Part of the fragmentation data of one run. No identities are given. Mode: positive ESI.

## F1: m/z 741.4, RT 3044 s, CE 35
   m/z (Th)  norm. int.
      514.4          72
      567.4         105
      584.3          73
      605.0          68
      626.7          86
      627.5         169
      647.0         125
      664.6          74
      678.7          60
      681.4         225
      696.5          98
      697.5          82
      705.0         198
      706.3         224
      707.5         139
      708.8         146
      713.0          69
      721.0          65
      722.0          61
      722.8         605
      723.7         718
      724.5        1000

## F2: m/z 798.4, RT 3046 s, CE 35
   m/z (Th)  norm. int.
      343.2          42
      669.4        1000
      753.5          35
      770.4         266
      779.8          42
      780.5          92
      781.5         105

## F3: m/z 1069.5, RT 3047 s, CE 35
   m/z (Th)  norm. int.
      669.4         357
      798.5          56
      897.3          35
      940.4          57
      954.5          50
      959.9          40
      980.0          64
      980.7          63
      997.5         237
      998.6         137
     1011.6          30
     1022.9          52
     1023.7          44
     1025.0         152
     1025.7         566
     1034.5          44
     1039.5          51
     1041.1         201
     1041.8        1000
     1051.1         193
     1051.7         500
     1052.7         177

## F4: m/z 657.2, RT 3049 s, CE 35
   m/z (Th)  norm. int.
      204.0         346
      274.1         117
      292.1          93
      365.6         183
      366.3         820
      520.7          96
      543.0         151
      563.0         144
      564.0          82
      597.2          79
      598.0          86
      611.0          86
      612.7         190
      619.1          98
      621.0         189
      626.7          87
      637.1         176
      638.7        1000
      639.4         341
      640.3         171
      647.9         100
      657.2          82

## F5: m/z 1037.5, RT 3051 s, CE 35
   m/z (Th)  norm. int.
      571.5         193
      614.4         183
      642.5         185
      664.2         119
      682.4         125
      699.4         420
      711.3         201
      716.1         146
      728.5         125
      810.5         295
      827.4         106
      856.5         144
      873.6         187
      874.5         227
      891.4         419
      909.3         171
      940.4         155
     1003.7         100
     1014.8         108
     1018.7         380
     1019.6        1000
     1020.7         935

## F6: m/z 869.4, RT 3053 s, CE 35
   m/z (Th)  norm. int.
      669.4         449
      693.4          68
      723.5          95
      755.0          40
      798.4        1000
      833.0          32
      839.4         211
      850.6         114
      851.4         128
      852.4          65

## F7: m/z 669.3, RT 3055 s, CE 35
   m/z (Th)  norm. int.
      326.4          64
      327.2         121
      343.2         287
      457.3          44
      466.2         192
      553.4          42
      554.4         124
      555.3          43
      571.4         136
      597.4        1000
      606.5          48
      610.3          48
      624.4          70
      625.4          42
      627.4          54
      633.1          57
      634.4          68
      635.3          61
      639.4          99
      641.5         103
      651.1         287
      652.3         350

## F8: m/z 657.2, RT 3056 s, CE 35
   m/z (Th)  norm. int.
      204.0         255
      274.2         119
      292.1          82
      366.1         711
      520.9         134
      542.6          57
      543.3          87
      555.2          70
      562.9         136
      564.0          79
      597.8          64
      610.6          62
      611.3          69
      612.3          71
      613.1          96
      615.7          71
      619.1          79
      620.8         203
      637.0         125
      638.0         146
      638.9        1000
      639.9         147

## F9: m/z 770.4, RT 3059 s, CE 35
   m/z (Th)  norm. int.
      669.3        1000
      752.1          87
      753.5          42

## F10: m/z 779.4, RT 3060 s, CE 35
   m/z (Th)  norm. int.
      437.3          93
      480.3         207
      534.4         121
      551.4         281
      601.6          86
      642.8          86
      647.3         146
      658.0         127
      664.3         346
      665.2         122
      666.4         362
      707.3          82
      733.0         168
      734.4         195
      742.5         138
      743.4         185
      744.4         179
      751.4         302
      758.4         167
      760.3         279
      761.3        1000
      762.3         871

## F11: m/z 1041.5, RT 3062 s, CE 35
   m/z (Th)  norm. int.
      597.4          54
      665.4         244
      669.3         450
      695.4         406
      798.5          90
      824.4          64
      927.2          61
      928.5         147
      954.6         164
      967.4          51
      980.5         269
      994.6          77
      997.2         122
      998.0         259
      998.8         203
     1005.2          61
     1011.1         245
     1011.8        1000
     1021.0          87
     1022.6         134
     1023.5         325
     1024.7         113

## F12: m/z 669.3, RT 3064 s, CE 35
   m/z (Th)  norm. int.
      326.2          43
      327.2         130
      343.2         293
      394.3          44
      458.4          50
      466.4         209
      553.3          45
      554.4         153
      571.4         215
      597.4        1000
      609.7          45
      624.4          85
      625.3          42
      627.4          65
      634.2          45
      635.3          67
      638.9          42
      639.5          98
      641.4         140
      650.4          79
      651.3         243
      652.3         339

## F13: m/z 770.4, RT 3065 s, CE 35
   m/z (Th)  norm. int.
      669.4        1000
      752.1          73
      753.2          47

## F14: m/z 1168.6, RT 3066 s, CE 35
   m/z (Th)  norm. int.
      669.3         120
      798.4          40
     1041.6          54
     1053.6          31
     1069.0          46
     1069.6         410
     1124.7          45
     1140.6        1000
     1150.8         135
     1151.8          58

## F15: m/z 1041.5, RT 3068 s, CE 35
   m/z (Th)  norm. int.
      555.3          53
      665.5         268
      669.4         483
      673.5          49
      695.5         370
      798.5          81
      824.4          61
      928.5         166
      954.6         134
      970.6          53
      980.6         198
      994.5          50
      997.8         231
      998.6         240
     1004.8          59
     1009.2          50
     1011.0          92
     1011.7        1000
     1023.0         186
     1023.7         227
     1024.6         153
     1025.6          52

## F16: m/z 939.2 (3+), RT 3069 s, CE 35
   m/z (Th)  norm. int.
      526.5         295
      535.5         365
      584.9         440
      669.3         505
      765.4         290
      893.5         346
      897.6         388
      921.0         445
     1069.5         430
     1074.2         274
     1090.8         404
     1135.7         279
     1168.7         601
     1170.9         468
     1236.8        1000
     1237.7         456
     1281.7         524
     1352.8         567
     1364.7         327
     1451.9         573
     1452.8         308
     1463.8         281

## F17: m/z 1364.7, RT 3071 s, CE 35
   m/z (Th)  norm. int.
     1101.6          33
     1119.0          34
     1169.5          53
     1200.2          32
     1201.6          75
     1218.6         107
     1236.2          30
     1299.7         254
     1300.7         104
     1305.3          37
     1322.3          31
     1328.6          41
     1329.9          55
     1344.9          41
     1346.0         136
     1346.9         983
     1347.7        1000

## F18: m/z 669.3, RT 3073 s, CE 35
   m/z (Th)  norm. int.
      326.3          59
      327.2         101
      343.2         286
      458.4          42
      466.3         193
      483.3          45
      553.2          57
      554.4         172
      571.4         200
      597.4        1000
      609.6          65
      624.5          90
      625.6          56
      627.6          45
      633.0          53
      634.4          53
      635.3          66
      639.3          96
      640.8          50
      641.5         102
      651.3         297
      652.5         293

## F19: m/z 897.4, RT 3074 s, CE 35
   m/z (Th)  norm. int.
      669.4         303
      783.0          31
      798.4        1000
      869.0          71
      869.7         292
      878.7          58
      879.5          45
      880.6          41

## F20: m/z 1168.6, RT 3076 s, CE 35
   m/z (Th)  norm. int.
      669.3         138
     1025.6          36
     1041.8          47
     1051.5          34
     1069.5         426
     1124.0          31
     1140.6        1000
     1150.8          86
     1151.6          46

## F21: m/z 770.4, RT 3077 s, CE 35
   m/z (Th)  norm. int.
      669.4        1000
      751.5          36
      752.3          44
      753.4          46

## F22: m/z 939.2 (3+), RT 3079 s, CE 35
   m/z (Th)  norm. int.
      526.3         305
      535.7         398
      585.1         421
      669.4         582
      677.1         397
      765.4         407
      893.6         381
     1074.3         561
     1090.7         302
     1091.5         413
     1168.7         566
     1169.8         305
     1171.0         371
     1236.3         324
     1237.0        1000
     1238.0         451
     1281.7         374
     1347.6         393
     1352.8         417
     1353.8         326
     1451.7         572
     1453.0         389

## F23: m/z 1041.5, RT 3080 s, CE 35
   m/z (Th)  norm. int.
      597.4          49
      665.3         278
      669.4         508
      695.4         329
      798.5          65
      824.4          88
      880.6          46
      928.6         111
      942.8          44
      954.5         166
      967.5          43
      970.5          86
      980.6         203
      997.6         118
      998.6         262
     1005.2          44
     1006.6          50
     1011.1         275
     1011.7        1000
     1022.5         148
     1023.6         360
     1024.6         182

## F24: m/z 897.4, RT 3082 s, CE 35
   m/z (Th)  norm. int.
      669.4         359
      798.4        1000
      869.4         380
      878.8          57
      879.6          43
      880.5          31

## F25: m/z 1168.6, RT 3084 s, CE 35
   m/z (Th)  norm. int.
      669.4         135
     1025.6          33
     1069.6         467
     1124.6          57
     1140.6        1000
     1150.4          90
     1151.6          60

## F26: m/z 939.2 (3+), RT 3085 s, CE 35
   m/z (Th)  norm. int.
      584.8         445
      641.5         305
      669.4         470
      677.0         496
      765.4         338
      893.4         432
      921.5         328
     1006.6         375
     1069.6         337
     1090.6         341
     1091.3         396
     1168.6         695
     1169.7         301
     1236.6        1000
     1237.5         642
     1281.7         487
     1335.5         326
     1347.7         334
     1352.8         527
     1364.6         314
     1451.8         559
     1452.8         316

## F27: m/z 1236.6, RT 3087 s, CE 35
   m/z (Th)  norm. int.
      636.5         117
      648.4         188
      747.3         194
      761.4         304
      765.6         161
      860.5         171
      892.6         135
      963.6         100
      991.4         480
     1006.5         336
     1072.7         129
     1090.4        1000
     1108.6         121
     1122.1         131
     1123.4         185
     1190.4         140
     1192.6         208
     1204.7         123
     1208.9         543
     1218.0         433
     1218.8         448
     1219.7         135

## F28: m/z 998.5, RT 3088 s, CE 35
   m/z (Th)  norm. int.
      669.4         242
      798.4          38
      953.7          81
      954.5         556
      967.7          47
      970.0          36
      970.6         156
      980.4        1000

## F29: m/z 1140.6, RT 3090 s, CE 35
   m/z (Th)  norm. int.
      669.5         593
      693.4         310
      723.5         370
      770.4          86
      937.5         125
      960.2         146
      998.6         117
      999.7          85
     1025.6         172
     1041.6         172
     1051.6         100
     1052.5         110
     1069.0         217
     1069.6         730
     1096.7         313
     1110.2         346
     1110.8        1000
     1119.2         198
     1121.1         282
     1122.2         510
     1122.9         245
     1123.6         453

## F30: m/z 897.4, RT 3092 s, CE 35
   m/z (Th)  norm. int.
      669.3         357
      782.9          39
      798.4        1000
      869.4         388
      878.3          35
      879.3         105
      880.5          42

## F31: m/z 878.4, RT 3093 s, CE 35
   m/z (Th)  norm. int.
      551.3          85
      579.3          99
      651.4          82
      664.4         110
      692.3         130
      741.5          68
      747.5          90
      749.4          76
      761.5          98
      763.8         196
      765.2         488
      779.5         116
      818.8         116
      833.4         188
      841.7          97
      842.7          91
      843.6         111
      850.6         596
      859.0          68
      859.9         372
      860.5         794
      861.5        1000

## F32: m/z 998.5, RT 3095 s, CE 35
   m/z (Th)  norm. int.
      669.4         216
      883.6          30
      951.8          31
      953.8         125
      954.5         502
      967.7          43
      969.9          47
      970.7         183
      979.4          40
      980.6        1000
      981.5          39

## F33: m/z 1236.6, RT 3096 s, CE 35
   m/z (Th)  norm. int.
      601.4         164
      648.3         215
      747.4         221
      761.5         319
      860.5         277
      892.5         155
      973.5         145
      991.5         681
     1006.4         413
     1072.6         193
     1090.7        1000
     1108.6         226
     1123.6         198
     1171.6         131
     1192.7         156
     1201.7         132
     1208.8         705
     1212.8         137
     1216.2         160
     1217.6         367
     1218.4         355
     1219.4         239

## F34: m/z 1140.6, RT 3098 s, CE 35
   m/z (Th)  norm. int.
      597.5          90
      669.5         787
      693.4         226
      723.4         240
      798.6         107
      852.6         119
      954.7          86
      999.1          80
     1025.8         138
     1027.2         104
     1041.6         162
     1069.5         928
     1086.0          76
     1093.6          98
     1096.7         180
     1110.2         307
     1110.8        1000
     1113.1         102
     1122.1         396
     1122.8         284
     1123.6         179
     1126.9          84

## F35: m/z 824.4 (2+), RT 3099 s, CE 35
   m/z (Th)  norm. int.
      636.4         300
      683.1         313
      693.0         302
      711.1         534
      732.7         637
      733.5         270
      765.6         424
      768.1         284
      780.9         231
      788.8         237
      805.1         246
      806.2         725
      807.0        1000
      807.7         223
      815.6         360
      893.5         340
     1006.3         230
     1006.9         258
     1135.8         249
     1236.7         293
     1402.5         246
     1502.6         257

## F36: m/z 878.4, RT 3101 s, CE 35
   m/z (Th)  norm. int.
      551.4          55
      579.2          53
      651.3          60
      664.5          97
      692.5          89
      741.4          55
      748.2          57
      761.4          89
      763.7         156
      764.6         126
      765.5         527
      779.4         174
      815.2          56
      831.8          74
      833.4         177
      834.3          94
      842.1          57
      843.4         151
      850.4         497
      859.7         568
      860.5         794
      861.4        1000

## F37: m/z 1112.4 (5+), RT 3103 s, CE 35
   m/z (Th)  norm. int.
      932.4         386
      952.7         340
      953.6         344
      959.0        1000
     1045.6         356
     1052.9         934
     1053.7         391
     1094.7         357
     1143.1         357
     1166.9         364
     1171.3         674
     1196.3         829
     1201.6         861
     1220.8         485
     1224.5         796
     1225.3         933
     1253.5         519
     1281.5         716
     1282.3         514
     1334.6         360
     1343.4         372
     1438.1         548

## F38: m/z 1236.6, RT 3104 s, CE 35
   m/z (Th)  norm. int.
      648.4         282
      747.4         245
      761.4         464
      860.5         447
      892.2         147
      892.8         159
      955.4         169
      958.9         171
      991.4         745
     1006.6         336
     1045.6         146
     1090.5        1000
     1123.8         259
     1175.5         203
     1192.5         254
     1195.8         236
     1201.4         146
     1208.8         928
     1216.0         149
     1218.5         606
     1219.3         296
     1220.9         151

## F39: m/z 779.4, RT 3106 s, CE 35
   m/z (Th)  norm. int.
      437.4         115
      480.4         189
      514.5         121
      534.4          97
      551.2         367
      642.9         118
      647.4         199
      664.3         473
      665.1         149
      666.4         372
      720.1         101
      733.1         122
      734.4         197
      742.3         105
      743.4         212
      744.5         304
      751.4         351
      758.7         258
      760.0         153
      760.7         397
      761.4        1000
      762.5         786

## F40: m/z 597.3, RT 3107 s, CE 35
   m/z (Th)  norm. int.
      229.2          69
      326.1          67
      343.4         277
      351.2          69
      368.4         158
      369.3         118
      461.1         105
      482.9         126
      503.0         181
      504.1         103
      526.3          94
      537.3         146
      550.8          83
      553.5          85
      554.3        1000
      561.0         204
      567.4         666
      576.9         145
      578.6         526
      579.4         956
      580.4         101
      587.9         111

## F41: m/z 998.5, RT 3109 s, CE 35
   m/z (Th)  norm. int.
      669.4         215
      897.4          34
      954.4         533
      967.5          63
      969.7          35
      970.7         163
      980.4        1000
      981.3          55

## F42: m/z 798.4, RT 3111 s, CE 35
   m/z (Th)  norm. int.
      343.3          42
      669.4        1000
      753.4          35
      770.4         236
      780.3         145
      781.4         110

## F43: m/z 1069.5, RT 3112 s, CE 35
   m/z (Th)  norm. int.
      669.4         325
      798.5          59
      954.6          62
      980.7          75
      997.5         164
      998.6         108
     1007.7          31
     1023.6          36
     1024.9         156
     1025.6         503
     1041.6        1000
     1051.0         131
     1051.6         488
     1052.7         121

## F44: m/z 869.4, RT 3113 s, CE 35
   m/z (Th)  norm. int.
      669.4         448
      693.4          66
      723.4         195
      755.1          33
      770.5          31
      798.5        1000
      822.6          35
      833.1          35
      838.9          31
      839.6         246
      849.0          44
      850.8         108
      851.4         152
      852.6         121

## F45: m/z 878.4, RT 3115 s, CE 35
   m/z (Th)  norm. int.
      551.5          85
      664.4          92
      692.2          75
      741.5          99
      743.2          71
      748.2          69
      761.4          86
      763.6         104
      764.7         144
      765.5         374
      779.4         120
      818.5         106
      832.2         129
      833.4         197
      842.5          69
      843.5         161
      849.2          91
      850.4         509
      859.0          86
      859.6         245
      860.4        1000
      861.5         860

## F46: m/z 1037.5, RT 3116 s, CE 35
   m/z (Th)  norm. int.
      571.5         229
      614.5         140
      619.3         121
      647.1         161
      682.6         124
      699.4         358
      711.3         229
      809.5         137
      810.4         247
      827.4         146
      863.6         139
      873.4         141
      874.4         179
      891.4         420
      909.6         174
      940.6         145
      950.5         200
     1000.9         131
     1001.7         121
     1018.7         636
     1019.6         933
     1020.6        1000

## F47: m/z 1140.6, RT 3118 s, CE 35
   m/z (Th)  norm. int.
      466.2          61
      669.4         504
      693.4         244
      723.4         183
      798.5         111
      945.4          70
     1025.7         162
     1041.7          65
     1051.3          60
     1066.9          79
     1069.0          72
     1069.7         634
     1093.8          81
     1095.0          98
     1096.9         143
     1107.6          98
     1110.6        1000
     1116.2          81
     1118.9          62
     1122.0         203
     1122.7         362
     1123.7         277

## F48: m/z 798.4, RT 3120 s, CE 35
   m/z (Th)  norm. int.
      343.2          32
      669.4        1000
      753.5          36
      770.3         277
      780.3         126
      781.4         121

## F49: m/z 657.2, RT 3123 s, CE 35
   m/z (Th)  norm. int.
      186.2          44
      204.0         513
      274.2         190
      292.0         151
      366.2        1000
      521.1          65
      543.1         182
      562.9          77
      563.9          60
      581.0          55
      593.2          60
      596.9          59
      597.9          83
      611.2          51
      612.5          54
      613.2         119
      615.9          54
      621.0         247
      627.1          59
      636.7         142
      638.1         200
      639.0         875

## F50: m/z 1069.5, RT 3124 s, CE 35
   m/z (Th)  norm. int.
      651.4          31
      669.4         296
      798.4          53
      940.6          41
      954.7          69
      970.3          37
      980.5          58
      997.5         181
      998.6         110
     1007.5          38
     1023.8          55
     1025.5         657
     1034.5          33
     1041.6        1000
     1050.8         115
     1051.7         627
     1052.7          79

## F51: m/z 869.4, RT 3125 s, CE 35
   m/z (Th)  norm. int.
      669.3         429
      693.5          56
      723.5         119
      754.7          50
      798.4        1000
      809.9          54
      822.8          41
      824.8          34
      833.0          32
      839.5         223
      850.5         113
      851.4         112
      852.5          87

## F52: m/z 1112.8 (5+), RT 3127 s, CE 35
   m/z (Th)  norm. int.
      932.6         391
      951.3         384
      958.7         388
      959.4         457
     1015.7         308
     1045.4         446
     1052.9         646
     1091.9         331
     1093.8         490
     1094.8         515
     1171.4         750
     1196.2         685
     1201.8         496
     1220.4         374
     1224.8        1000
     1225.4         911
     1253.0         477
     1282.1         458
     1332.2         414
     1343.2         299
     1344.3         355
     1437.8         319

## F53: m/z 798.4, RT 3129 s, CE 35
   m/z (Th)  norm. int.
      343.3          38
      651.3          32
      669.4        1000
      753.5          37
      770.3         248
      780.3         156
      781.4         107

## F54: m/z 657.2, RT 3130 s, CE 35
   m/z (Th)  norm. int.
      204.1         232
      274.2         109
      292.1         124
      366.1         753
      521.2          69
      543.0          89
      561.3          47
      562.4          51
      563.2          66
      595.3          56
      597.1          88
      598.1          67
      610.9         108
      613.0          96
      620.6         131
      621.3          83
      636.3          53
      637.1          78
      638.0          70
      638.9        1000
      640.3         119
      647.4          69

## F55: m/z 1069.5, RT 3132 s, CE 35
   m/z (Th)  norm. int.
      669.3         302
      798.4          52
      940.5          54
      954.6          57
      980.5          77
      997.6         204
      998.6         108
     1023.8          52
     1024.9         156
     1025.6         562
     1041.6        1000
     1050.3          40
     1051.0         139
     1051.6         462
     1052.7         146

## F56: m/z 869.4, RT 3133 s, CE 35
   m/z (Th)  norm. int.
      597.3          36
      669.4         493
      693.4          69
      723.4         124
      797.8          75
      798.4        1000
      822.7          42
      825.0          40
      833.0          37
      839.6         249
      849.0          35
      850.7         154
      851.5         130
      852.5          83

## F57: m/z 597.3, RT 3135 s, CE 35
   m/z (Th)  norm. int.
      229.1          93
      343.2         313
      368.3         102
      369.3          98
      461.0          99
      483.0         155
      484.2          96
      503.0         130
      503.9          93
      526.5         148
      537.4         154
      550.9          91
      553.0         157
      554.3        1000
      560.6         121
      561.2         146
      567.3         736
      569.3          81
      577.0         125
      578.4         235
      579.1         931
      580.0         268

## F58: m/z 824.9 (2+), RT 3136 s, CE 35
   m/z (Th)  norm. int.
      636.5         238
      665.4         177
      674.3         531
      675.5         205
      683.0         204
      688.7         252
      710.9         171
      732.7         951
      765.4         524
      766.4         271
      767.7         206
      768.5         203
      778.8         176
      806.2        1000
      807.2         812
      815.7         185
      893.6         257
     1006.6         348
     1007.6         198
     1135.6         207
     1236.7         453
     1237.8         272

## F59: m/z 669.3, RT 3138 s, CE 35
   m/z (Th)  norm. int.
      326.3          47
      327.2         151
      343.2         289
      394.3          44
      458.3          43
      466.2         184
      553.3          60
      554.5         141
      571.4         178
      597.4        1000
      624.4          68
      625.3          84
      627.4          48
      633.1          46
      634.2          63
      635.2          54
      639.4         104
      641.5          91
      648.9          47
      650.7          96
      651.3         269
      652.4         345

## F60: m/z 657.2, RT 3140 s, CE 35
   m/z (Th)  norm. int.
      204.1         292
      274.1         116
      291.7          63
      366.1         722
      520.9          74
      542.2          66
      543.1         205
      557.4          75
      560.9          55
      562.9         110
      594.9          76
      597.1          74
      610.9          95
      612.6          73
      620.9         140
      630.0          52
      636.9         148
      638.8        1000
      639.7         244
      647.3          72
      648.0          56
      649.1          62

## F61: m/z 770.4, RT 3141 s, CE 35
   m/z (Th)  norm. int.
      669.4        1000
      751.4          36
      752.2          77
      753.4          46

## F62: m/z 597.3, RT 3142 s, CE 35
   m/z (Th)  norm. int.
      343.3         251
      368.3         114
      369.3          66
      469.0          94
      482.9         178
      484.4          56
      502.8          56
      526.3          92
      537.3         147
      538.3          72
      551.1          77
      552.2          82
      553.0         105
      554.4         875
      555.7          76
      561.1         158
      567.3         660
      569.3          72
      577.1         140
      578.3         204
      579.0        1000
      580.1         266

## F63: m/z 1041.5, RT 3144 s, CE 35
   m/z (Th)  norm. int.
      466.3          35
      665.5         203
      669.4         336
      695.4         201
      798.1          55
      824.5          52
      926.8          57
      928.7         108
      953.8          58
      954.4         111
      970.0          38
      970.9          36
      979.9          36
      980.6          71
      986.5          37
      997.6          85
      998.7         204
     1011.0          72
     1011.6        1000
     1022.8         125
     1023.6         200
     1024.6         105

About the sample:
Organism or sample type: Homo sapiens
MS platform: Thermo LTQ XL
Preparation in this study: Sweat pooled, frozen, lyophilized; SDS-PAGE in 2 gels (175 ug peptides or 2 ug protein), slices excised, in-gel digested, reversed-phase nanoLC-MS/MS (Easy-Spray PepMap) on LTQ XL.
Material: sweat
Method: gel loaded with 175ug_Peptide
Fraction: gel slice 6
Treatment: exercise on treadmill
Dataset: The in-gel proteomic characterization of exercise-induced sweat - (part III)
